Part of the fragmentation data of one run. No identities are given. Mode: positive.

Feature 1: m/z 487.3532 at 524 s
346.3676 443
347.0961 11
426.3589 72
428.3621 16
429.1259 15
431.3662 12
443.4338 14
444.2276 105
446.0557 11
469.3004 999
470.2429 11

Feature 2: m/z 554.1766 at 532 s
161.0952 98
164.0321 190
264.3022 106
271.2824 105
300.2648 87
339.2225 145
386.2419 324
387.2171 428
409.2792 74
426.2313 173
440.3131 337
467.2718 79
491.2753 185
494.1281 86
495.3424 104
496.1347 306
511.2060 999
518.3198 252
519.4393 81
535.0062 73
537.2034 895
538.1453 169

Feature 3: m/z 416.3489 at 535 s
119.1088 36
248.2360 28
249.2764 65
251.2227 82
269.2347 39
281.1705 34
283.2697 82
293.2085 32
295.2098 68
296.2995 44
330.2671 43
355.3455 33
356.3441 240
358.2099 177
360.3684 117
379.8828 122
381.2958 999
384.2843 49
398.3882 690
399.3403 243
400.0175 28
410.2126 29

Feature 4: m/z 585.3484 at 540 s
261.0804 148
329.2283 173
344.7614 201
346.9800 611
353.0909 135
363.3680 217
371.3259 800
372.3716 999
389.1042 165
404.7303 308
428.4685 137
525.0936 304
526.3590 240
527.2528 506
528.1907 226
546.5113 136
547.5255 168
549.4293 219
559.1089 144
567.2239 835
567.8789 329
568.4823 493

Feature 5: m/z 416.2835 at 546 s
98.9895 70
100.0533 23
159.1541 13
249.1446 15
268.0410 10
300.2000 12
313.2733 15
330.1895 67
353.4095 12
355.2383 55
356.3235 266
357.2979 107
358.2467 14
358.9729 14
363.1165 16
375.0674 19
381.0786 999
381.8606 24
397.2050 17
398.2451 53
399.3037 139

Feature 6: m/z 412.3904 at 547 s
131.0315 145
160.9557 336
205.0789 216
226.9711 143
243.1110 140
246.2134 148
276.0751 170
300.3400 150
324.2395 358
328.2185 699
341.2730 494
349.1195 423
351.1167 293
351.9521 245
352.9040 282
354.1415 356
370.3570 365
371.8589 277
375.9686 354
393.7262 505
394.3747 999
395.3415 470

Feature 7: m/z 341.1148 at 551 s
94.0007 26
113.9304 29
132.1372 28
162.8673 24
175.1358 139
192.0498 25
206.1004 141
259.0365 999
296.2954 994
341.1150 779

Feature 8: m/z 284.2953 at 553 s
267.2594 10
284.2951 999

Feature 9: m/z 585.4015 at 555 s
213.1402 189
281.1762 119
311.2711 193
370.4075 138
371.3260 368
375.3635 246
471.2570 235
484.3735 247
491.4245 369
493.4423 217
497.2483 151
507.0060 140
526.2502 145
527.5068 169
538.7550 235
541.0302 336
549.2308 174
549.8740 120
553.2519 252
567.2044 916
568.2550 999
569.2781 140

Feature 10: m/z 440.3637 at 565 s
99.0442 999
141.8858 34
151.1251 37
215.7546 41
219.0251 35
235.7957 44
319.3246 36
332.0973 42
381.3030 103
384.0238 38
430.1075 39

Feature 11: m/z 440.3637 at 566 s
99.0274 363
194.2098 36
199.2060 35
211.2210 24
273.3391 30
308.1579 34
311.0929 44
313.1258 42
317.3304 30
326.2243 36
334.3085 42
347.2668 32
380.4111 119
381.3601 999
384.2324 44
395.1897 52
399.1742 51
399.9990 25
412.2528 23
413.3398 28
422.2706 65
423.4071 203

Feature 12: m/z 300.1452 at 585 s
87.9898 43
95.0239 91
167.9521 60
179.1319 62
182.0948 47
184.1168 37
198.9978 156
200.1878 86
202.0032 56
224.2481 40
225.2292 196
226.2584 41
228.0201 58
239.2401 44
254.7677 365
258.1573 150
264.2487 93
265.2014 136
268.2613 64
272.2925 178
282.2614 999
283.1310 716

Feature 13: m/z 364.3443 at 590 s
99.1026 25
124.1624 11
148.9888 37
150.0739 21
202.8908 12
217.1900 22
248.2017 16
253.2959 67
254.2709 188
266.2409 12
270.2736 31
271.3205 270
272.2888 999
282.3448 12
289.1618 77
290.3029 721
344.4211 33
345.4169 202
346.3627 731
347.2913 119

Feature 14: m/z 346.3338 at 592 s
81.0469 21
83.1193 24
84.0780 40
91.0823 27
96.0883 41
97.0984 43
107.1203 38
112.1274 32
114.1482 34
129.0928 29
135.1389 84
137.1323 39
138.1721 21
184.0590 27
271.3100 236
272.2976 999
283.2036 20
284.2746 30
304.3524 28
310.3704 27
328.3117 118
329.3387 28

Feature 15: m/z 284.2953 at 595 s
98.0907 6
284.2954 999

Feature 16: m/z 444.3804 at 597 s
120.9752 117
217.0714 98
257.2736 209
280.1547 69
285.3196 189
286.3211 78
317.3189 80
325.4013 246
328.0360 68
341.2267 87
370.2976 466
384.1950 590
385.4549 67
386.3532 999
402.4019 79
403.0941 563
408.4571 171
409.3725 88
425.3551 158
426.3237 610
427.1870 342
435.6634 62

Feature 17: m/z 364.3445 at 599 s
103.0585 12
121.0990 13
252.2857 16
253.3179 74
254.2853 174
270.2867 39
271.3130 236
272.3099 999
289.2398 54
290.2854 640
344.3765 24
345.3809 169
346.3543 561

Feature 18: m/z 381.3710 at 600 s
344.6653 15
345.4195 44
346.3368 249
353.2919 20
363.3957 141
364.2864 999

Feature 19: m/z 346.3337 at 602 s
81.0633 19
82.1031 17
99.1322 19
111.1407 29
121.1499 55
122.1634 16
129.0393 17
136.0903 32
137.1149 22
139.1504 17
149.1026 36
150.1595 18
151.1063 16
158.1608 27
164.1468 16
171.2121 21
254.3134 358
271.3102 239
272.3130 999
290.3153 195
327.3542 17
328.3126 60

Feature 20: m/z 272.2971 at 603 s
95.1239 20
96.1011 20
97.1054 42
110.1247 15
113.0488 14
121.0608 73
124.0806 19
125.1177 15
135.0954 118
136.1454 23
137.1288 20
143.1789 20
149.1028 69
150.1369 30
157.1259 27
163.1967 27
164.0613 16
171.2216 16
229.2023 14
230.2257 42
253.2962 101
254.2802 999

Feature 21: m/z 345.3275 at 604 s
84.1081 17
97.0839 32
110.1077 18
112.1297 18
114.1274 22
122.1462 17
123.1463 17
129.1411 17
135.1504 57
136.0858 27
137.1359 17
170.1981 19
171.1584 24
251.2711 22
252.2902 97
253.2875 330
270.3213 219
271.3076 999
283.2808 17
288.2782 16
289.2969 187
327.3207 78

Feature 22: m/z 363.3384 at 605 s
99.0787 41
103.0741 13
121.0851 17
135.0986 13
141.0573 19
148.9626 40
205.0476 26
246.9463 69
251.1267 20
252.2261 76
253.2117 192
265.1547 15
269.2635 27
270.2760 236
271.2344 999
288.3165 57
289.2408 661
291.2587 10
343.1586 12
344.3172 187
345.2824 606

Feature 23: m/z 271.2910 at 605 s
81.0400 26
83.1036 22
95.1315 30
96.0837 31
97.0457 40
98.1052 25
100.0770 32
111.1411 25
121.1385 42
122.0991 22
135.0863 92
136.1130 23
149.0518 57
156.1748 27
157.1782 38
163.1525 24
211.2692 51
225.8776 23
228.1640 86
229.1824 236
252.2929 157
253.2278 999

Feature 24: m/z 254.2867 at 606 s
81.0227 96
94.9977 60
107.1273 145
121.0712 909
122.0640 153
123.1411 104
135.1172 999
136.0857 274
137.1736 107
149.1436 382
150.1047 146
152.1173 73
157.1823 130
158.2018 250
163.1406 126
165.2112 88
179.1756 108
194.0517 67
196.2173 62
198.2556 119
236.1570 64
237.1945 102

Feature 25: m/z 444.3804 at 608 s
273.1750 28
276.2824 62
278.9229 47
310.3396 65
311.3131 71
315.9412 30
324.3162 330
325.3197 104
355.2802 30
368.3594 31
370.2467 506
371.3065 51
384.2508 107
385.4317 120
386.3260 999
387.1309 50
388.2688 25
399.4250 29
403.2014 38
409.0840 63
426.3174 161
427.3964 70

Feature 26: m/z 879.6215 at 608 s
98.9717 23
129.9525 22
149.0731 19
184.0746 21
184.0878 21
192.0338 20
217.8871 21
276.3256 22
300.3388 20
327.2490 35
328.2547 816
346.2654 433
402.2917 999
403.2982 34
466.4177 21
506.5931 21
516.2856 317
570.9213 21
595.0927 19
616.8605 22
676.8126 20
725.7819 21

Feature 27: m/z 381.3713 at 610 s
151.1891 10
223.1756 16
262.2260 10
289.3595 14
292.3102 115
293.1863 12
299.1780 12
307.2881 15
321.3412 13
337.3503 22
345.2686 60
346.3480 282
363.3957 153
364.3484 999

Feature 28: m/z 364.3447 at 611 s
123.0707 11
135.1163 17
151.1329 15
157.1101 13
205.2172 12
219.2791 10
253.2678 35
254.3094 93
271.2795 67
272.2827 425
273.2828 999
289.0893 15
290.2832 164
291.2818 743
319.2517 22
329.2287 11
333.1888 11
346.3204 158
347.3014 768
348.2755 26

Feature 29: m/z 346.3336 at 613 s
83.0860 25
96.1281 21
100.1257 23
101.1329 23
111.1033 42
112.1505 22
113.1311 20
115.0529 22
121.0630 36
135.1277 49
136.1657 25
137.0739 23
149.1229 36
150.1333 23
166.1458 21
172.2243 24
253.3112 98
254.2440 322
271.2777 202
272.2599 999
290.2577 224
328.3347 78

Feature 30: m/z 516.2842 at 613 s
131.0002 14
328.2549 999
346.2655 552
372.2805 19
384.2807 19
402.2918 457
516.2852 27

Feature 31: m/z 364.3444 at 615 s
100.1240 15
103.0547 13
137.0626 10
148.9034 20
150.1089 11
247.1749 14
248.0320 13
252.2614 32
253.2329 57
254.2533 201
270.2386 62
271.2760 237
272.2795 999
273.3372 13
274.3097 11
280.2202 12
290.2503 693
344.2992 23
345.3146 163
346.3007 550
347.1834 21

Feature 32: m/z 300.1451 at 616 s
66.9992 28
95.1251 57
126.0856 48
155.1041 47
158.8406 45
165.0020 27
171.1771 51
199.1240 51
213.1781 25
225.2538 136
230.1975 83
241.2257 47
243.2511 32
244.2462 31
254.2370 83
256.2796 27
259.2689 33
264.2445 87
268.2566 36
281.2388 60
282.3197 271
283.2108 999

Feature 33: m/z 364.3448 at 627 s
100.1148 17
121.1156 14
149.0636 27
183.1284 12
187.0513 16
247.0216 31
248.0289 20
252.3023 14
253.2059 80
254.2435 141
270.2752 30
271.2837 206
272.2531 999
273.1300 21
274.2633 19
289.3345 22
290.2737 685
328.1813 11
344.3709 18
345.3314 170
346.3425 597
347.1986 20

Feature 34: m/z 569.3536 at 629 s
255.1766 57
298.2915 123
369.1051 52
378.3297 52
386.1686 83
403.2680 62
411.1843 46
414.2646 78
428.2636 50
439.3363 53
466.1156 110
475.1122 73
493.1353 91
509.2497 56
510.5798 130
511.3646 999
526.3019 125
533.3501 109
537.5570 52
551.3735 365
552.4971 332
569.3599 67

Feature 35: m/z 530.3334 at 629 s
130.9751 712
132.0138 513
133.1290 71
146.9694 135
148.0000 148
197.0906 108
198.0860 124
199.0958 58
208.0804 40
210.1449 45
225.0819 619
226.0738 999
227.0945 440
301.1371 197
302.1045 500
303.1263 424
304.1312 67
406.3222 44
407.2089 104
434.3759 75
435.3364 146
512.4152 66

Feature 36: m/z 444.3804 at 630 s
176.9854 159
310.1258 32
324.3636 999
325.2977 636
362.2166 77
367.3340 25
370.3443 49
383.1217 23
384.1996 650
385.2067 38
386.2585 179
402.2631 118
403.1843 954
404.2836 48
408.2382 24
409.2474 68
412.4288 67
421.3028 31
425.4566 50
426.4106 66
427.3221 122
435.6797 26

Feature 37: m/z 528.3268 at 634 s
121.0105 22
131.0058 562
146.9962 108
197.0059 125
207.0576 31
209.0049 43
223.0519 13
225.0586 999
235.1506 16
251.0840 18
301.0901 632
303.1628 46
329.1644 36
405.1715 98
433.2280 119

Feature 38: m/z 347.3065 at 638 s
151.1459 13
247.1881 13
271.2150 13
273.3132 21
283.2285 220
285.2383 999
287.2011 13
329.2264 20

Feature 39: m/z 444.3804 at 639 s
188.1326 110
197.1729 97
204.9990 50
277.2631 49
278.3284 57
285.3449 41
311.3616 134
314.1687 42
326.2871 40
383.3964 471
384.2153 999
384.9948 353
386.2819 355
399.3423 57
403.3553 751
404.2581 88
406.1783 45
408.2990 52
409.2293 55
420.9099 53
426.3972 93
427.3871 286

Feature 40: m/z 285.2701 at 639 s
284.2380 115
284.2675 213
284.2960 70
285.0705 8
285.1520 7
285.2422 84
285.2705 999
285.2989 162

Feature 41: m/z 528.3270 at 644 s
121.0153 93
131.0170 999
147.1564 31
197.0886 452
207.1065 133
209.0687 199
223.1216 27
225.1120 618
235.1182 58
251.1531 131
287.2282 32
301.1653 837
303.1266 87
311.3212 33
327.1939 36
329.1783 139
405.2270 421
433.2921 68
467.3406 63
510.3996 27
511.3810 28
519.3770 26

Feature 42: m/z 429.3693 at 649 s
165.0341 159
208.9501 83
253.2903 100
271.2054 120
277.2627 83
284.6841 113
297.3550 105
311.0928 94
313.1495 77
328.2355 165
334.9365 103
341.0230 337
368.2733 241
369.2116 514
373.1674 159
387.2369 211
393.2775 999
394.4030 242
401.3736 126
409.3830 190
411.3732 231
412.4424 320

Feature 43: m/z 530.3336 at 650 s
121.0563 103
131.0205 999
132.0983 673
133.0871 174
197.0675 371
198.0446 451
199.1305 190
207.1941 106
209.1595 98
210.1359 76
225.1308 300
226.0963 493
227.2289 143
252.1738 104
301.2182 280
302.2253 623
303.1556 351
304.1335 78
406.3510 231
407.2502 479
436.2959 111
512.4261 167

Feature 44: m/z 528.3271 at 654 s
105.0319 21
120.9585 90
129.0684 21
130.9786 999
147.0372 19
197.0205 527
207.0678 152
209.0541 259
223.1543 32
225.0649 675
235.1513 27
251.0432 148
287.0822 46
301.1189 841
302.9886 109
327.1267 39
329.2152 98
355.2189 20
405.1855 547
496.3348 22
511.2850 28
519.7029 53

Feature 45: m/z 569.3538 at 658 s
165.0573 35
225.1297 54
266.1018 59
285.0672 41
312.8739 28
363.1985 35
397.2142 36
401.1080 32
403.3273 38
428.4385 28
452.9825 43
455.0505 50
470.9892 37
475.1425 40
495.3780 30
510.0958 122
511.0477 199
525.8496 68
532.0421 29
537.3508 50
550.9341 167
552.3530 999

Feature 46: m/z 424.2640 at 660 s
105.0665 120
120.9734 18
130.9765 56
197.0735 27
209.1405 13
225.0279 369
239.1475 28
295.8366 12
301.0583 999
301.9815 14
329.2029 87
339.2827 18
364.1000 13
365.2412 14
383.1788 23
388.3403 25
396.4177 13
406.3090 27
407.3589 157

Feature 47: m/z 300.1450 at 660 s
94.9312 6
136.0757 5
198.0108 5
211.2693 5
222.7440 5
277.0927 5
295.9793 5
300.1457 999

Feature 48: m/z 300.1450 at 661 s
100.1312 37
144.1516 57
146.1942 63
153.1464 45
161.0606 47
167.9549 67
170.1278 39
196.1323 37
200.2184 62
201.0971 34
202.2130 50
211.0937 31
220.2012 33
223.1507 65
240.2859 105
241.1214 67
243.2613 147
255.2388 39
265.0516 177
268.2827 75
282.2947 654
283.2392 999

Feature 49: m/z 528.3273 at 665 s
105.1045 12
121.1089 74
129.1028 18
131.0192 999
147.0143 36
197.0602 430
199.1385 15
207.0819 168
209.0598 359
223.0386 95
225.1003 591
235.2021 32
251.1055 585
287.1362 49
301.1186 712
303.2374 43
327.1549 69
329.1463 175
355.2651 124
405.2083 755
433.3067 38
519.8385 23

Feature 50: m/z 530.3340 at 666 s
130.9836 999
132.0545 502
133.0418 98
197.0977 239
198.0145 237
199.0221 90
208.1717 132
209.1353 183
210.1323 247
225.1325 313
226.0610 404
227.1571 147
251.1548 178
252.1219 442
253.1664 181
301.1951 163
302.1936 397
303.1346 370
330.2258 125
406.2632 373
407.2159 448
512.4326 167

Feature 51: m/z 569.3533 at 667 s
239.2061 247
367.2025 125
384.2608 167
398.2971 152
440.4231 465
455.3718 310
456.0649 143
467.0739 327
481.3784 125
487.3385 204
488.6956 123
495.4131 334
497.5524 155
510.3600 254
511.0041 511
511.6598 144
523.3420 195
531.3334 234
532.5432 457
536.5280 129
551.2988 283
552.3928 999

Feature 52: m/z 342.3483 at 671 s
81.1139 109
105.0939 153
128.0302 156
144.1796 316
160.0564 103
170.1604 306
239.0688 171
241.1906 114
248.9135 277
268.2197 232
274.2536 160
282.2373 251
283.1737 209
284.0967 456
284.9612 282
289.1861 234
300.1888 165
306.0890 171
310.3277 463
324.3130 999
325.2176 867
326.1183 300

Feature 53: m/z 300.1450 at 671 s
299.1627 21
299.2572 189
299.3107 10
300.1455 999
300.1746 70
300.2688 190

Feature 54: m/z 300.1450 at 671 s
94.9425 44
109.0890 81
111.0823 40
124.1139 84
132.1758 62
151.1647 76
159.0663 41
180.1587 52
212.1044 68
237.2332 80
240.2071 66
240.9444 111
242.0444 51
243.0874 156
254.2227 155
255.2477 43
263.1310 58
265.0933 153
281.3279 42
282.2852 588
283.1459 999
283.8940 41

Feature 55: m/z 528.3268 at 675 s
105.0458 18
121.0377 94
128.9875 21
130.9739 999
197.0263 515
199.0612 18
207.0263 195
208.9789 117
223.0267 119
225.0520 626
235.1070 33
251.0578 626
287.0675 65
301.0975 837
303.0674 85
327.1614 61
329.1439 128
355.1270 97
405.1738 718
433.2609 42
510.4728 18
519.2328 50

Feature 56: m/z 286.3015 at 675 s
285.2430 15
285.2493 8
285.2780 16
285.2988 999
286.1296 9
286.1599 12
286.2547 174
286.3015 348

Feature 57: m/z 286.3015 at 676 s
98.0913 50
107.9312 149
122.8765 86
184.1729 213
189.1851 136
200.0928 28
201.0624 41
202.0320 134
211.0870 58
212.0634 93
215.1205 124
226.2884 262
228.2137 339
243.2452 77
244.2080 442
250.0856 146
251.0945 94
254.1200 218
268.2450 999
269.1503 553

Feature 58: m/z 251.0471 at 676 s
59.0173 121
83.0931 59
119.1057 26
122.8690 259
125.0908 27
133.1497 257
135.1026 165
136.8705 58
149.0635 77
153.1732 202
175.1661 147
193.1566 268
195.1180 124
197.2131 114
205.2013 128
208.1903 226
209.0855 102
210.0849 38
210.9627 74
215.1904 99
223.1585 136
233.2071 999

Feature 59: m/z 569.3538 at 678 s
165.1961 12
295.1431 170
296.2730 103
298.2544 33
312.3518 13
340.2342 41
357.2763 18
399.7190 39
401.3298 551
402.2738 999
433.1013 21
455.3891 95
467.8418 12
475.5201 18
508.3747 12
508.9896 22
510.0091 13
524.8206 26
531.3043 21
533.3235 60
551.3817 46
552.3246 60

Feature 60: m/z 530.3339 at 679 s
130.9974 999
132.0393 651
133.0884 105
197.0383 368
198.0601 444
199.0661 146
208.2427 136
224.1689 111
225.0886 389
226.0860 542
227.0940 218
251.0749 355
252.1595 562
253.1818 177
301.0780 168
302.1027 624
303.1908 479
329.2087 118
406.2281 347
407.1883 609
512.5775 186
521.8493 107

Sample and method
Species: Homo sapiens
Acquired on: LTQ Orbitrap Velos
Strain: HEK293T-ACE2
Treatment: mock infection
Material: cells
Study: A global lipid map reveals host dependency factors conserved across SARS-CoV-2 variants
